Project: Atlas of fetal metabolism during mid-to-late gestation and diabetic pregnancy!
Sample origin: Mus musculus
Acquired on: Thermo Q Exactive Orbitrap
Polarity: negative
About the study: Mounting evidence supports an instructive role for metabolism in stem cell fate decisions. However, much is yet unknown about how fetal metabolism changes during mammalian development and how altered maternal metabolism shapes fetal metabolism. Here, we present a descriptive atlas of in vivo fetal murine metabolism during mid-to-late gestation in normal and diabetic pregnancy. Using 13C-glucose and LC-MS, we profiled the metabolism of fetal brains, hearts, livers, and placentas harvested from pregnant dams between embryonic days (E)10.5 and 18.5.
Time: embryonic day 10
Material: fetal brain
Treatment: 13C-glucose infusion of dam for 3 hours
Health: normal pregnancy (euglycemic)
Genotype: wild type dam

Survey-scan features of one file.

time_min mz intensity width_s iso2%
1.81 239.139 1.7e5 209 -
1.81 452.277 1.7e5 20 -
1.81 184.133 1.5e5 14 -
1.81 420.296 1.5e5 11 -
1.81 201.148 1.4e5 23 -
1.81 478.293 1.3e5 17 -
1.81 235.170 1.3e5 20 -
1.81 259.154 1.2e5 23 -
1.81 742.537 7.6e4 20 -
1.86 202.053 1.5e5 8 -
1.86 364.225 1.3e5 17 -
1.86 115.002 9.5e4 73 -
1.91 145.122 1.6e5 11 -
1.91 156.102 1.3e5 11 -
1.91 273.134 1.3e5 20 -
1.91 299.270 1.2e5 11 -
1.95 183.102 1.6e5 14 -
1.95 239.092 1.4e5 14 -
1.95 238.127 1.3e5 29 -
1.95 211.097 1.2e5 17 -
1.95 241.107 1.1e5 20 -
1.95 157.049 8.8e4 76 -
1.95 182.970 7.5e4 81 -
2.00 140.070 1.6e5 27 -
2.00 184.097 1.5e5 9 -
2.00 213.076 1.4e5 14 -
2.00 146.023 1.3e5 21 -
2.00 205.107 1.2e5 9 -
2.00 277.129 1.1e5 12 -
2.00 259.118 1.0e5 15 -
2.00 267.087 9.6e4 12 -
2.00 245.102 8.3e4 9 -
2.00 79.955 7.1e4 12 -
2.05 165.055 1.0e5 27 -
2.05 184.060 8.8e4 62 -
2.05 391.055 8.4e4 15 -
2.05 211.060 6.7e4 12 -
2.10 137.023 1.5e5 18 -
2.10 220.064 7.6e4 24 -
2.10 285.110 7.4e4 21 -
2.10 144.044 6.3e4 18 -
2.10 213.963 5.4e4 12 -
2.10 156.065 4.8e4 40 -
2.15 190.053 1.7e5 49 -
2.15 171.011 1.6e5 15 -
2.15 113.023 8.6e4 43 -
2.15 244.118 3.2e4 25 -
2.20 103.075 1.2e5 25 -
2.20 206.021 9.6e4 25 -
2.20 216.984 6.8e4 19 -
2.20 187.060 4.1e4 89 -
2.25 158.081 4.9e4 56 -
2.25 209.045 3.5e4 37 -
2.30 249.022 8.3e4 18 -
2.30 189.029 8.0e4 43 -
2.30 569.263 4.0e4 34 -
2.35 271.094 3.8e4 40 -
2.35 227.239 3.3e4 15 -
2.41 118.040 1.5e5 22 -
2.41 182.934 7.0e4 22 -
2.41 255.185 6.4e4 34 -
2.41 149.026 5.3e4 41 -
2.41 134.035 4.3e4 19 -
2.41 479.336 4.2e4 19 -
2.41 296.081 4.0e4 31 -
2.46 361.045 1.4e5 51 -
2.46 173.034 1.3e5 44 -
2.46 120.020 5.5e4 31 -
2.46 206.139 5.3e4 37 -
2.46 176.045 4.4e4 37 -
2.46 188.034 3.2e4 40 -
2.46 508.170 3.1e4 25 -
2.46 185.044 2.5e4 155 -
2.51 93.033 1.1e5 34 -
2.51 283.317 7.3e4 19 -
2.51 108.020 6.4e4 31 -
2.51 255.278 6.0e4 10 -
2.51 241.082 5.9e4 34 -
2.51 131.033 4.6e4 76 -
2.51 206.008 4.4e4 22 -
2.51 277.059 3.5e4 16 -
2.51 114.067 3.3e4 73 -
2.51 229.107 2.5e4 44 -
2.56 168.049 1.3e5 290 -
2.56 176.038 7.9e4 44 -
2.56 99.007 6.3e4 44 -
2.56 96.008 5.4e4 38 -
2.56 187.116 3.0e4 38 -
2.56 217.071 3.0e4 51 -
2.56 221.102 2.3e4 28 -
2.62 130.930 9.9e4 35 -
2.62 105.935 7.0e4 35 -
2.62 114.935 6.2e4 38 -
2.62 132.866 5.6e4 19 -
2.62 132.928 3.3e4 35 -
2.62 116.933 3.2e4 28 -
2.62 205.025 2.1e4 41 -
2.67 182.936 1.2e5 57 -
2.67 182.954 8.6e4 40 -
2.67 135.944 7.5e4 283 -
2.67 139.006 5.0e4 69 -
2.67 111.007 4.6e4 34 -
2.67 184.933 3.8e4 60 -
2.67 204.912 3.2e4 71 -
2.72 242.982 1.7e5 41 -
2.72 194.012 1.6e5 32 -
2.72 123.901 7.7e4 32 -
2.72 237.091 7.6e4 137 -
2.72 151.050 5.8e4 28 -
2.72 163.014 4.1e4 32 -
2.72 280.317 3.7e4 12 -
2.72 119.024 3.2e4 35 -
2.72 219.087 3.2e4 32 -
2.77 182.991 1.0e5 66 -
2.77 130.013 4.9e4 28 -
2.77 147.065 4.8e4 38 -
2.77 161.081 4.4e4 63 -
2.77 211.037 4.0e4 38 -
2.77 231.134 2.7e4 35 -
2.77 208.064 2.2e4 32 -
2.82 182.955 8.1e4 63 -
2.82 155.008 4.3e4 13 -
2.82 272.018 3.9e4 90 -
2.82 215.046 2.9e4 139 -
2.82 358.064 2.8e4 28 -
2.82 162.018 2.4e4 19 -
2.82 329.100 1.7e4 16 -
2.87 206.046 1.6e5 183 -
2.87 138.055 8.6e4 45 -
2.87 137.034 4.5e4 65 -
2.87 184.989 3.1e4 35 -
2.87 166.078 3.0e4 13 -
2.87 184.935 3.0e4 29 -
2.87 166.110 2.9e4 130 -
2.87 312.010 2.8e4 71 -
2.87 209.090 1.9e4 48 -
2.87 201.093 1.7e4 13 -
2.87 219.939 1.5e4 55 -
2.93 136.014 9.9e4 23 -
2.93 155.070 9.7e4 20 -
2.93 119.070 7.5e4 29 -
2.93 188.938 5.8e4 83 -
2.93 377.141 5.0e4 158 -
2.93 182.930 4.5e4 62 -
2.93 166.956 3.7e4 78 -
2.93 290.029 3.6e4 120 -
2.93 151.006 3.6e4 29 -
2.93 182.008 3.0e4 26 -
2.93 355.097 2.8e4 74 -
2.93 112.039 2.7e4 45 -
2.93 228.931 2.2e4 58 -
2.93 107.933 1.7e4 19 -
2.93 268.071 1.5e4 36 -
2.93 316.138 1.3e4 23 -
2.98 199.060 1.2e5 20 -
2.98 122.966 9.9e4 143 -
2.98 171.065 9.2e4 29 -
2.98 154.062 6.3e4 13 -
2.98 220.935 4.2e4 104 -
2.98 162.030 3.8e4 29 -
2.98 166.030 3.3e4 47 -
2.98 168.998 2.1e4 29 -
2.98 242.175 1.9e4 39 -
2.98 127.013 1.8e4 39 -
2.98 316.044 1.7e4 45 -
2.98 280.902 1.4e4 75 -
2.98 307.166 1.2e4 72 -
3.04 250.036 1.3e5 183 -
3.04 115.002 8.1e4 91 -
3.04 184.967 5.5e4 44 -
3.04 290.062 4.0e4 33 -
3.04 192.032 3.8e4 39 -
3.04 255.088 2.6e4 33 -
3.04 228.070 2.4e4 33 -
3.04 116.042 1.6e4 33 -
3.04 126.029 1.3e4 20 -
3.09 121.015 1.7e5 23 -
3.09 227.066 8.3e4 33 -
3.09 166.076 3.5e4 63 -
3.09 184.987 3.4e4 66 -
3.09 315.134 3.1e4 58 -
3.09 164.985 2.7e4 23 -
3.09 292.140 2.4e4 45 -
3.09 445.077 2.3e4 26 -
3.09 156.942 2.3e4 117 -
3.09 151.015 2.2e4 45 -
3.09 129.999 1.5e4 220 -
3.09 258.145 1.3e4 33 -
3.15 138.018 1.5e5 42 -
3.15 197.962 3.9e4 26 -
3.15 182.996 3.3e4 97 -
3.15 252.087 2.6e4 46 -
3.15 213.011 2.3e4 56 -
3.15 166.046 2.1e4 62 -
3.15 166.021 2.1e4 61 -
3.15 168.065 1.9e4 49 -
3.15 166.060 1.8e4 20 -
3.15 140.964 1.6e4 65 -
3.15 491.990 1.5e4 69 -
3.15 273.076 1.1e4 33 -
3.15 72.968 1.1e4 36 -
3.20 183.031 8.3e4 52 -
3.20 136.990 3.0e4 39 -
3.20 140.977 2.6e4 111 -
3.20 230.139 2.4e4 45 -
3.20 158.045 2.0e4 56 -
3.20 145.013 1.9e4 29 -
3.20 156.102 1.3e4 78 -
3.25 204.066 7.6e4 36 -
3.25 114.055 4.6e4 109 -
3.25 207.065 4.0e4 29 -
3.25 119.975 1.9e4 13 -
3.25 392.965 1.8e4 42 -
3.25 206.949 1.4e4 65 -
3.25 162.022 1.2e4 33 -
3.25 128.070 9.2e3 17 -
3.31 154.013 1.1e5 29 -
3.31 410.041 2.2e4 117 -
3.31 136.039 2.1e4 32 -
3.31 446.177 1.8e4 23 -
3.31 108.044 1.3e4 20 -
3.31 200.092 1.3e4 29 -
3.31 299.089 1.2e4 26 -
3.36 142.997 9.6e4 17 -
3.36 184.967 5.4e4 33 -
3.36 259.014 4.9e4 49 -
3.36 179.034 3.6e4 36 -
3.36 239.016 3.1e4 33 -
3.36 297.917 1.8e4 56 -
3.36 451.172 1.6e4 42 -
3.42 266.089 5.9e4 39 -
3.42 390.968 5.0e4 46 -
3.42 436.113 4.8e4 29 -
3.42 163.070 3.5e4 46 -
3.42 198.076 3.1e4 56 -
3.42 197.957 2.8e4 155 -
3.42 470.008 2.3e4 149 -
3.42 223.075 2.2e4 39 -
3.42 106.942 1.9e4 16 -
3.42 275.935 1.9e4 127 -
3.42 166.060 1.8e4 19 -
3.42 186.039 1.7e4 29 -
3.42 203.055 1.3e4 49 -
3.42 299.913 1.1e4 49 -
3.42 186.076 1.1e4 46 -
3.47 240.085 1.0e5 49 -
3.47 281.098 7.8e4 59 -
3.47 163.017 7.3e4 33 -
3.47 139.014 6.9e4 36 -
3.47 212.001 6.2e4 16 -
3.47 128.009 3.3e4 19 -
3.47 182.045 3.0e4 39 -
3.47 200.002 2.4e4 75 -
3.47 180.029 2.3e4 55 -
3.47 327.062 1.6e4 33 -
3.47 438.111 1.5e4 20 -
3.47 86.023 1.4e4 59 -
3.47 321.080 1.4e4 36 -
3.47 254.079 1.4e4 33 -
3.47 380.905 1.2e4 46 -
3.47 143.011 9.6e3 26 -
3.53 392.068 1.1e5 49 -
3.53 437.213 7.8e4 33 -
3.53 198.003 6.0e4 13 -
3.53 429.190 4.2e4 49 -
3.53 177.076 3.4e4 78 -
3.53 114.018 2.6e4 66 -
3.53 146.081 1.8e4 46 -
3.53 456.234 1.7e4 43 -
3.53 704.392 1.4e4 36 -
3.53 199.953 1.2e4 69 -
3.53 256.093 1.2e4 26 -
3.53 398.872 1.2e4 33 -
3.53 162.067 9.8e3 26 -
3.58 132.011 1.3e5 40 -
3.58 258.920 8.2e4 149 -
3.58 276.931 7.2e4 146 -
3.58 462.191 5.7e4 69 -
3.58 400.053 5.2e4 46 -
3.58 322.076 4.8e4 49 -
3.58 165.055 2.8e4 33 -
3.58 262.067 2.5e4 49 -
3.58 138.986 2.3e4 137 -
3.58 320.895 2.2e4 104 -
3.58 218.092 2.1e4 36 -
3.58 218.068 2.1e4 46 -
3.58 358.880 1.8e4 101 -
3.58 215.066 1.6e4 59 -
3.58 399.057 1.2e4 26 -
3.58 94.976 1.1e4 20 -
3.63 198.953 9.8e4 168 -
3.63 187.096 4.7e4 56 -
3.63 153.018 4.1e4 26 -
3.63 221.029 3.2e4 39 -
3.63 165.029 2.8e4 42 -
3.63 180.040 2.3e4 52 -
3.63 182.944 1.6e4 26 -
3.63 163.026 1.5e4 26 -
3.63 189.033 1.5e4 33 -
3.63 256.059 1.1e4 36 -
3.63 262.144 1.0e4 30 -
3.69 125.000 1.4e5 36 -
3.69 298.913 5.8e4 117 -
3.69 182.976 1.8e4 82 -
3.69 242.961 9.9e3 39 -
3.74 379.015 8.2e4 20 -
3.74 153.029 5.9e4 43 -
3.74 88.039 4.6e4 52 -
3.74 408.114 3.0e4 20 -
3.74 257.924 2.6e4 143 -
3.74 107.059 2.5e4 52 -
3.74 400.091 2.4e4 26 -
3.74 218.016 1.9e4 36 -
3.74 269.079 1.7e4 62 -
3.74 133.060 1.6e4 36 -
3.74 88.003 1.2e4 33 -
3.74 173.092 1.0e4 20 -
3.80 161.008 1.3e5 33 -
3.80 71.012 7.8e4 63 -
3.80 356.029 7.1e4 23 -
3.80 110.974 6.2e4 26 -
3.80 210.985 3.5e4 26 -
3.80 193.081 2.8e4 46 -
3.80 170.020 2.3e4 39 -
3.80 109.039 2.1e4 39 -
3.80 362.969 2.0e4 26 -
3.80 370.954 2.0e4 30 -
3.80 166.060 1.9e4 23 -
3.80 417.960 1.8e4 20 -
3.80 371.038 1.3e4 14 -
3.80 259.155 1.3e4 26 -
3.80 213.185 1.0e4 20 -
3.80 145.060 8.5e3 17 -
3.85 190.071 1.1e5 46 -
3.85 385.128 4.8e4 26 -
3.85 72.992 3.3e4 39 -
3.85 301.072 2.6e4 23 -
3.85 187.999 2.6e4 33 -
3.85 148.006 1.6e4 26 -
3.85 373.053 1.2e4 16 -
3.85 261.149 1.1e4 53 -
3.85 344.146 1.0e4 33 -
3.85 226.953 9.7e3 39 -
3.85 231.087 9.4e3 26 -
3.91 181.026 9.8e4 49 -
3.91 100.003 4.6e4 36 -
3.91 175.060 4.0e4 75 -
3.91 208.118 2.8e4 39 -
3.91 166.040 1.7e4 30 -
3.91 103.066 1.6e4 20 -
3.91 197.043 1.6e4 56 -
3.91 354.992 1.5e4 26 -
3.91 301.119 1.3e4 39 -
3.91 167.034 1.2e4 16 -
3.91 203.103 1.2e4 16 -
3.91 234.097 1.2e4 23 -
3.96 339.982 7.6e4 33 -
3.96 179.010 4.3e4 36 -
3.96 251.078 3.0e4 40 -
3.96 377.105 2.0e4 30 -
3.96 197.057 1.4e4 33 -
3.96 174.055 1.2e4 16 -
4.02 235.072 6.0e4 29 -
4.02 298.105 4.8e4 43 -
4.02 161.063 3.1e4 39 -
4.02 164.047 2.4e4 23 -
4.02 357.007 2.1e4 42 -
4.02 355.015 1.6e4 26 -
4.02 205.024 1.3e4 20 -
4.07 215.128 9.6e4 59 -
4.07 194.905 9.6e4 13 -
4.07 338.036 9.3e4 33 -
4.07 184.967 5.2e4 98 -
4.07 296.099 2.4e4 49 -
4.07 103.050 2.0e4 36 -
4.07 248.053 1.7e4 20 -
4.13 82.953 4.1e4 29 -
4.13 147.044 3.8e4 26 -
4.13 182.930 3.4e4 85 -
4.13 184.893 3.3e4 109 -
4.13 204.063 3.1e4 29 -
4.13 199.037 3.0e4 33 -
4.13 375.158 2.4e4 29 -
4.13 213.112 1.8e4 46 -
4.13 260.059 1.6e4 19 -
4.13 351.132 1.6e4 16 -
4.13 93.000 1.5e4 26 -
4.13 202.071 1.5e4 49 -
4.13 460.175 1.2e4 36 -
4.18 182.897 1.0e5 39 -
4.18 245.077 7.2e4 33 -
4.18 150.022 4.2e4 42 -
4.18 243.061 3.7e4 33 -
4.18 165.996 3.3e4 88 -
4.18 148.060 3.0e4 39 -
4.18 216.087 2.8e4 66 -
4.18 410.087 2.5e4 13 -
4.18 164.057 2.0e4 26 -
4.18 135.023 1.9e4 26 -
4.18 254.103 1.5e4 75 -
